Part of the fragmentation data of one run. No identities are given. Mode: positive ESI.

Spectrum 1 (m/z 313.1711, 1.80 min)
strong (>25%) | 172.199 191.006 222.025 239.158 258.178 265.086 271.037 293.156
weak (<25%) | 108.870 133.092 161.114 176.971 189.050 219.258 257.235 270.143 295.088 296.114

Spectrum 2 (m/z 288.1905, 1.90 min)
strong (>25%) | 145.053 174.035 184.096 210.042 226.061 227.965 228.147 229.046 258.192 263.790 268.114 269.015 270.165 271.110
weak (<25%) | 160.209 223.949 256.195 270.936

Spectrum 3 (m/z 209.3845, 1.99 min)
strong (>25%) | 133.101 151.039 163.095 191.006
weak (<25%) | 105.025 111.959 121.959 123.012 123.928 131.085 132.147 147.021 152.053 176.993 188.960 191.839 192.010 192.991

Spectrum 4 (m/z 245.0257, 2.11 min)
strong (>25%) | 120.059 186.217 217.084 228.097
weak (<25%) | 103.134 130.968 144.013 149.053 173.069 187.092 200.014 208.989 214.931 224.972 225.966 226.818 227.080 228.866

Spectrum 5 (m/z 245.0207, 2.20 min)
strong (>25%) | 120.071 186.167 217.085
weak (<25%) | 124.985 131.053 144.183 154.114 173.036 197.031 198.991 200.076 203.799 215.057 215.972 225.075 225.966 227.016 227.214

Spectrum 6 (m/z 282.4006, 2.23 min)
strong (>25%) | 247.232 265.235
weak (<25%) | 107.141 109.143 111.102 121.089 123.166 135.075 149.083 163.112 165.040 177.115 181.116 191.101 245.250 248.263 263.123 266.078

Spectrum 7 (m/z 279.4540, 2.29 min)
strong (>25%) | 157.051 171.109 261.098 263.993
weak (<25%) | 137.959 149.112 158.048 159.130 170.029 177.047 209.084 219.132 220.098 220.959 232.976 234.004 243.115 264.925

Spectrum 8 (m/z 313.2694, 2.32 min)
strong (>25%) | 133.098 219.135 237.081 254.008 268.178 289.928 291.003
weak (<25%) | 103.090 123.113 183.121 214.084 240.054 253.024 277.068 289.116 293.225 296.908 297.299

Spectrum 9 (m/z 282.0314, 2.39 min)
strong (>25%) | 247.188 263.173 265.239
weak (<25%) | 109.145 121.089 123.126 125.093 135.124 149.082 163.090 165.014 177.115 179.083 181.039 191.138 205.119 248.072 248.296

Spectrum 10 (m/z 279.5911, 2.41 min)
strong (>25%) | 157.075 171.049 263.992
weak (<25%) | 148.995 170.032 177.176 205.015 209.106 222.930 232.944 235.990 245.147 257.167 261.094 262.136 263.188 265.014 276.793

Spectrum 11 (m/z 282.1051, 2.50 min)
strong (>25%) | 247.205 265.171
weak (<25%) | 107.092 121.134 135.074 149.180 157.072 163.097 165.161 177.125 184.103 191.160 226.189 245.257 248.164 263.149 264.160 266.283

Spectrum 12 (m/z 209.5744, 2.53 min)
strong (>25%) | 108.135 122.927 123.143 149.000 164.938 181.098 190.995
weak (<25%) | 107.080 135.174 148.146 163.053 177.047 178.989

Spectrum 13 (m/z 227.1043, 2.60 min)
strong (>25%) | 182.993
weak (<25%) | 113.982 134.976 136.998 141.065 151.093 152.978 164.147 165.020 166.061 167.141 167.998 191.177 197.079 207.050 208.040 209.009 224.773

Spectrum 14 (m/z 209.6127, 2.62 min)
strong (>25%) | 122.998 132.996 146.987 159.053 165.002 172.084 177.114 180.077 186.866 190.944 191.124
weak (<25%) | 109.146 136.111 166.083 167.021 173.052 180.987 181.116

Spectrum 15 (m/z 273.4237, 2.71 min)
strong (>25%) | 144.039 255.090 256.090
weak (<25%) | 117.084 143.051 145.070 159.139 174.148 182.959 226.097 227.046 227.870 228.213 254.093 257.088 259.924 269.744 271.848

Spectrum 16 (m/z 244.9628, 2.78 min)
strong (>25%) | 120.130 144.067 215.070 217.093 225.072 227.042
weak (<25%) | 131.024 146.053 166.111 185.033 189.083 193.053 197.045 199.105 201.133 209.084 215.989 226.101

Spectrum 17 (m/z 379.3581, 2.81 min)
strong (>25%) | 197.077 251.129 265.983 324.946 326.680 333.980 335.166 337.889 350.772 359.446 359.981 360.268 361.099 362.070 374.741
weak (<25%) | 216.023 253.066 336.365

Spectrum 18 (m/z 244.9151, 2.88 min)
strong (>25%) | 120.080 186.178 215.060 217.112
weak (<25%) | 144.167 148.053 157.053 158.088 187.173 197.147 199.012 199.178 200.088 201.095 216.016 225.064 226.044 227.115

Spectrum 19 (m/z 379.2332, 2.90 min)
strong (>25%) | 145.088 195.065 199.151 211.080 223.084 253.190 319.057 323.024 329.053 334.078 335.362 354.709 358.266 360.210 360.818 361.032 361.958 363.180

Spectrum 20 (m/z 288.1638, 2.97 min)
strong (>25%) | 193.061 199.101 201.053 212.125 214.099 225.897 228.062 242.080 245.055 254.178 263.744 268.032 268.988 270.044 270.212 284.023 285.866
weak (<25%) | 184.062

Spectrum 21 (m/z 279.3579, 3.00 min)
strong (>25%) | 157.028 171.035 261.076 263.988
weak (<25%) | 151.030 170.142 192.963 208.023 233.054 234.166 242.974 245.080 249.043 250.031 259.174 259.991 262.202 269.062

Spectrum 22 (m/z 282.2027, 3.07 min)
strong (>25%) | 247.250 265.227
weak (<25%) | 109.133 135.094 137.101 149.077 151.149 163.077 177.108 205.228 226.224 248.198 249.115 262.124 263.171 264.058 265.959 266.270

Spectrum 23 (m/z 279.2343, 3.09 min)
strong (>25%) | 157.102 171.098 220.008 259.068 261.128 263.980
weak (<25%) | 148.981 158.078 173.055 189.122 190.983 201.059 203.054 208.085 219.098 235.144 242.940 245.163

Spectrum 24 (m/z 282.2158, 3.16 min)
strong (>25%) | 163.120 247.186 265.230
weak (<25%) | 109.102 111.075 125.099 135.125 139.078 149.133 177.105 181.137 191.097 226.201 245.126 248.168 262.053 263.259 266.232

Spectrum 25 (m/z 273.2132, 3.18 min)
strong (>25%) | 144.072 255.072 256.101
weak (<25%) | 143.003 145.101 145.942 159.066 162.866 187.051 209.897 218.158 227.892 229.140 231.169 245.023 253.048 253.918 257.041

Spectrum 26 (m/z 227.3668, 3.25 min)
strong (>25%) | 183.021
weak (<25%) | 109.039 114.027 129.053 142.142 165.104 181.103 184.041 184.866 185.865 186.896 189.178 195.030 199.241 207.052 208.086 209.007 209.210

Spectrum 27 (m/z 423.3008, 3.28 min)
strong (>25%) | 209.015 239.115 242.938 263.109 315.075 317.123 330.149 341.897 354.147 361.959 364.681 381.914 390.136 400.700 404.076 405.027 407.198 414.976

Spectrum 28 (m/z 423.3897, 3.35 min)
strong (>25%) | 289.116 350.280 379.150 380.202 387.111 390.206 404.182 405.043 406.003 407.156
weak (<25%) | 204.990 261.211 314.155 320.029 355.304 377.830 392.148 395.678

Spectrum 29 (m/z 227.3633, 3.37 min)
strong (>25%) | 182.973
weak (<25%) | 113.042 114.127 123.108 141.131 149.060 151.044 152.084 164.998 179.206 181.027 184.085 184.897 185.189 195.069 207.157 208.099 209.017

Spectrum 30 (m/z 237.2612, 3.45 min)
strong (>25%) | 111.053 121.022 137.115 146.991 149.024 160.897 171.209 189.084 192.053 203.084 204.960 206.959 209.053 213.803 217.168 219.163
weak (<25%) | 123.022 218.020

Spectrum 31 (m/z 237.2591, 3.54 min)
strong (>25%) | 101.022 159.210 175.055 176.085 188.878 189.159 191.058 192.996 199.228 204.147 204.994 206.039 206.856 208.945 217.101 219.039 219.251 220.897

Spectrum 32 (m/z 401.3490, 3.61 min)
strong (>25%) | 133.067 145.055 177.064 195.034 207.081 251.082 295.109 313.147 357.142 383.134 384.070
weak (<25%) | 163.097 189.056 215.066 239.113 339.148 358.040 382.142

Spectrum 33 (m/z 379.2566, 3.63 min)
strong (>25%) | 195.140 235.093 300.044 301.119 306.989 317.971 335.146 345.075 349.251 350.138 350.900 355.775 359.161 359.959 360.172 361.129 370.872 377.346

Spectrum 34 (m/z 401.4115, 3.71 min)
strong (>25%) | 133.039 145.052 177.087 189.039 207.049 251.071 295.073 313.121 357.143
weak (<25%) | 151.086 171.108 195.101 215.093 233.078 239.149 339.091 382.132 383.094

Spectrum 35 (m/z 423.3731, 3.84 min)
strong (>25%) | 157.054 197.062 273.147 283.741 286.084 295.897 305.084 316.053 319.959 329.335 362.173 369.357 379.118 388.104 391.148 403.956 404.333 404.807

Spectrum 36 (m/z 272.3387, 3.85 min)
strong (>25%) | 144.063 254.113
weak (<25%) | 142.997 145.928 147.077 160.026 173.039 173.972 187.070 189.052 211.039 235.172 244.088 252.076 253.030 253.773 255.139 256.183

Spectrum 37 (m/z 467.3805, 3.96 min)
strong (>25%) | 405.099 423.190 448.232
weak (<25%) | 236.803 240.959 250.178 275.322 281.062 318.272 335.163 361.159 377.210 379.163 390.962 424.194 447.051 449.194 450.178

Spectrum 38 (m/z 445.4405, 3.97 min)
strong (>25%) | 133.076 145.050 177.052 189.037 195.128 215.114 239.121 251.109 295.143 339.144 357.136 401.195
weak (<25%) | 171.066 207.020 221.084 283.244 402.162 427.178

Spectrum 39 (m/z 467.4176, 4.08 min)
strong (>25%) | 273.050 317.013 332.209 349.897 380.084 421.959 423.126 424.083 436.086 444.990 448.159 449.145 450.220 451.009
weak (<25%) | 229.104 289.966 436.524 457.115

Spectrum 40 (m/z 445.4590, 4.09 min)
strong (>25%) | 133.087 144.984 177.099 189.094 195.060 215.059 233.133 239.117 251.070 295.150 339.127 357.182 383.119 401.158
weak (<25%) | 207.088 221.078 283.053 429.250

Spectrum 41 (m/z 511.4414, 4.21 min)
strong (>25%) | 405.175 439.084 464.084 467.188 492.024 493.237 494.238
weak (<25%) | 273.991 317.027 320.709 344.731 347.147 403.022 423.209 448.055 468.189 477.366 491.678

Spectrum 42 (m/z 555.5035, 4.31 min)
strong (>25%) | 449.184 467.166 511.103
weak (<25%) | 341.897 362.140 379.272 423.261 450.209 464.240 468.203 490.416 493.022 493.338 512.180 513.116 528.590 537.154 539.241

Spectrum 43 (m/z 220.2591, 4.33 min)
strong (>25%) | 190.053 192.136 199.990
weak (<25%) | 121.083 188.052 217.857

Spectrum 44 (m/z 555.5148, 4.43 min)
strong (>25%) | 347.109 492.208 511.163 536.158 538.130
weak (<25%) | 243.991 335.741 345.252 361.032 405.191 449.274 460.114 460.959 493.149 494.034 524.085 537.056 537.914

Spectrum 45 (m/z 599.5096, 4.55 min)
strong (>25%) | 301.226 493.224 535.965 555.221 556.228 581.097
weak (<25%) | 315.022 317.053 344.945 379.928 444.306 465.090 508.805 510.116 534.990 536.772 545.095 554.772

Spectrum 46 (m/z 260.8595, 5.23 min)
strong (>25%) | 243.103
weak (<25%) | 159.089 173.085 175.111 185.081 187.096 197.101 201.141 203.069 213.077 215.099 217.121 219.099 225.150 231.116 233.140 241.056 242.125

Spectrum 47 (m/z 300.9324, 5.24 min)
strong (>25%) | 183.034 199.103 217.067 231.146 241.127 243.105 258.148 259.097 281.102 283.124
weak (<25%) | 145.174 184.123 213.134 218.088 239.166 257.051 265.103 273.235

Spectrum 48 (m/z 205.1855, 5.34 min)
strong (>25%) | 121.128 147.008 151.111 159.081 163.095 177.086 187.046
weak (<25%) | 105.044 107.014 116.929 119.084 131.090 132.992 148.897 161.082 173.209 175.090 190.084

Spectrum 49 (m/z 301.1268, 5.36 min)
strong (>25%) | 213.062 217.104 225.152 231.099 239.130 240.046 241.065 242.041 255.071 257.131 259.123 281.106 283.102
weak (<25%) | 195.004 215.103 244.045 271.265 282.025

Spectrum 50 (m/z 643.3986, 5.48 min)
strong (>25%) | 489.104 599.302 623.120 624.174 625.158
weak (<25%) | 353.023 419.141 432.021 488.116 490.096 518.220 537.167 555.180 581.219 600.230 625.912 626.229 641.262

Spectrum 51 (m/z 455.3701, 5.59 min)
strong (>25%) | 355.107 437.122
weak (<25%) | 277.062 300.067 303.143 313.138 329.145 337.066 339.075 356.132 357.112 373.029 410.100 419.083 420.018 436.168 438.154 439.108

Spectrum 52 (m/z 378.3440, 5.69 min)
strong (>25%) | 220.054
weak (<25%) | 123.045 124.003 141.054 191.997 221.032 342.094 343.109 360.078 361.118

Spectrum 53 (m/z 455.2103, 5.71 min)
strong (>25%) | 355.085 437.147 438.126
weak (<25%) | 203.028 273.053 275.088 277.106 313.104 339.072 356.116 357.082 373.091 395.080 409.174 419.138 435.126 436.195 439.139

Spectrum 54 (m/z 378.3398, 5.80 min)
strong (>25%) | 220.062
weak (<25%) | 123.062 192.031 221.115 263.065 269.089 302.190 315.123 319.105 333.139 335.164 337.104 342.077 343.020 351.149 359.143 360.109 361.126

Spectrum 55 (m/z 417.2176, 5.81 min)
strong (>25%) | 241.110 261.103 275.167 293.118 303.106 307.132 319.144 321.144 322.130 335.175 353.181 363.193 381.194 397.168 398.179 399.175 400.197
weak (<25%) | 279.134

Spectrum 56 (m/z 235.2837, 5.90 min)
strong (>25%) | 189.096 217.061
weak (<25%) | 133.084 139.053 145.084 151.081 161.036 162.968 167.053 175.116 207.119

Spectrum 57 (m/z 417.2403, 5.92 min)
strong (>25%) | 329.143 381.181 398.092 399.147 401.160
weak (<25%) | 205.158 297.138 301.092 321.153 345.116 357.148 363.151 370.115 371.142 382.131 383.150 397.244 400.083

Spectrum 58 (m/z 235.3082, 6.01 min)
strong (>25%) | 175.073 189.127 217.076
weak (<25%) | 139.101 145.048 147.084 150.930 161.095 163.040 173.092 174.024 176.069 190.972 201.004 205.113 207.043 215.233

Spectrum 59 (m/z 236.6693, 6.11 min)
strong (>25%) | 189.039 217.064
weak (<25%) | 160.990 175.178 179.084 191.084 192.958 197.114 205.924 208.147 218.992

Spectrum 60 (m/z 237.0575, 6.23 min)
strong (>25%) | 175.075 189.097 208.066 217.082
weak (<25%) | 133.093 137.084 153.066 163.127 166.991 176.010 190.021 191.050 193.135 195.053 207.079 218.104 219.186 220.084

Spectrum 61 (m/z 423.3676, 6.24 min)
strong (>25%) | 396.152 405.185 406.172
weak (<25%) | 285.266 308.092 315.096 332.095 335.107 358.177 360.109 363.177 378.176 379.120 386.149 387.164 403.248 404.181 407.171

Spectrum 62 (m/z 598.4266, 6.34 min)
strong (>25%) | 327.045 424.118 442.055 465.092 483.070 579.958
weak (<25%) | 295.993 328.041 425.106 464.104 466.096 482.249 483.570 483.965 484.156 550.005 562.841 581.079

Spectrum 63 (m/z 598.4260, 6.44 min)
strong (>25%) | 327.066 328.056 424.139 442.058 465.073 466.088 483.052 484.109 580.107
weak (<25%) | 295.194 296.021 344.145 357.897 481.979 548.770 549.950 579.186 581.053

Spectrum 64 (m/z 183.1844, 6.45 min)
strong (>25%) | 123.061
weak (<25%) | 109.116 121.123 124.143 136.084 153.022 163.044 165.066

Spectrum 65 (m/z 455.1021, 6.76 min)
strong (>25%) | 285.108
weak (<25%) | 267.107 286.097 295.025 301.090 353.015 354.127 355.096 356.082 357.091 377.122 379.155 381.136 395.139 435.116 436.122 437.166 438.203

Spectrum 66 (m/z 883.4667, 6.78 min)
strong (>25%) | 453.134
weak (<25%) | 285.121 451.223 454.132 467.136

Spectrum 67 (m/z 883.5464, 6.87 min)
strong (>25%) | 453.147
weak (<25%) | 267.101 285.103 356.037 439.152 451.203 452.203 454.159 467.125 846.166

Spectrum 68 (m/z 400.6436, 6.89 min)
strong (>25%) | 353.178 355.176 363.198 365.168 381.173 383.194
weak (<25%) | 213.113 233.064 245.149 247.133 295.235 317.211 321.181 335.253 337.162 339.185 341.134 382.173

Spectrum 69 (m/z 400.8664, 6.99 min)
strong (>25%) | 245.132 383.194
weak (<25%) | 157.067 227.123 229.153 305.207 323.154 337.238 347.205 353.174 355.164 363.197 365.186 366.191 371.175 381.171 382.205 384.160

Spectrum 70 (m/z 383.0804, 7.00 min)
strong (>25%) | 271.175 283.171 323.163 335.209 337.178 353.136 363.148 365.175
weak (<25%) | 227.160 243.106 253.174 273.061 307.145 321.209 336.167 341.224 347.191 364.226

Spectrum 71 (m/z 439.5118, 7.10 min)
strong (>25%) | 339.168 357.101 421.161 422.116 423.149
weak (<25%) | 171.036 196.066 233.106 255.039 312.008 323.105 340.017 358.062 371.105 394.008 395.168 411.276 420.091

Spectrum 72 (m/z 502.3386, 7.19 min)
strong (>25%) | 210.971 238.978 295.026 473.128 474.103
weak (<25%) | 229.025 256.870 259.289 267.018 277.027 296.006 313.990 315.369 339.936 340.331 457.165 475.193 487.073

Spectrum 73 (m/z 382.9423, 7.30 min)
strong (>25%) | 223.145 283.154 305.125 325.144 365.163
weak (<25%) | 189.082 224.117 227.141 237.086 241.168 261.118 284.176 289.171 307.166 323.146 347.169 363.183 366.211

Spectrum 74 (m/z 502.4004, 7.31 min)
strong (>25%) | 210.951 238.912 240.974 283.087 295.015 456.096 465.106 469.170 470.185 473.122 474.095 483.094 484.159 485.232 486.092
weak (<25%) | 317.083 451.121 455.205

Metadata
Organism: Fungi
Instrument: amaZon X
Preparation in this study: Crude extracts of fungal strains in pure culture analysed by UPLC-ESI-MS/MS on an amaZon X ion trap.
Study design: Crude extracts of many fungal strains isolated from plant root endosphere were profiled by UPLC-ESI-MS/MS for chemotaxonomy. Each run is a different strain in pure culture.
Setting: root endosphere isolate
Method: UPLC-ESI-MS/MS, amaZon X
Material: crude extract of pure fungal culture
Data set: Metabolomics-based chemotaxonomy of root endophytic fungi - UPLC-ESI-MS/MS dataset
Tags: Endophytes, Fungi
